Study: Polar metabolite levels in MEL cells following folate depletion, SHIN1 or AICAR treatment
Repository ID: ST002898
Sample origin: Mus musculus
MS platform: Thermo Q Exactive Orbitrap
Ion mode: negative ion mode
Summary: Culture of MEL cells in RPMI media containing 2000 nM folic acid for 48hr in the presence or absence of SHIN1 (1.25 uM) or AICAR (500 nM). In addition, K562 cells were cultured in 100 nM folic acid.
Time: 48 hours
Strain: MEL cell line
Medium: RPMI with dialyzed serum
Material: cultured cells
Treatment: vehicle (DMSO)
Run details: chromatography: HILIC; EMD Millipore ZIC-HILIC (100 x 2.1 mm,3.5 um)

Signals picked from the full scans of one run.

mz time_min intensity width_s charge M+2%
558.038 12.07 1.0e5 9 2 -
554.124 12.07 7.3e4 12 - -
349.041 12.07 6.5e4 16 - -
303.035 12.07 6.5e4 16 - -
139.015 12.07 6.2e4 14 - -
304.982 12.11 8.4e5 12 - -
138.970 12.11 4.4e5 12 - -
302.966 12.11 2.7e5 9 - -
293.051 12.11 2.5e5 21 - -
118.942 12.11 2.3e5 14 - -
289.982 12.11 2.1e5 9 - -
252.914 12.11 1.9e5 9 - -
174.937 12.11 1.7e5 12 - -
434.025 12.11 1.7e5 12 - -
320.977 12.11 1.5e5 9 - -
216.909 12.11 1.3e5 9 - -
258.975 12.11 1.1e5 9 - -
232.046 12.11 7.2e4 16 - -
309.046 12.11 6.4e4 23 - -
246.025 12.15 7.5e5 14 1 -
347.025 12.15 6.1e5 16 1 -
493.945 12.15 4.3e5 12 2 -
336.049 12.15 4.2e5 9 - -
288.987 12.15 4.1e5 12 - -
343.993 12.15 2.8e5 9 - -
98.956 12.15 2.6e5 12 - -
392.903 12.15 2.2e5 16 - -
318.046 12.15 2.1e5 16 - -
496.987 12.15 2.1e5 16 - -
518.956 12.15 1.3e5 14 1 -
602.897 12.15 1.2e5 9 - -
202.035 12.15 7.8e4 14 - -
505.430 12.15 7.6e4 8 - -
367.052 12.15 6.2e4 18 - -
124.040 12.15 6.2e4 171 - -
434.087 12.15 6.1e4 12 - -
260.966 12.15 6.1e4 14 - -
402.995 12.19 8.3e5 14 1 -
252.959 12.19 4.6e5 16 - -
442.017 12.19 3.9e5 16 1 -
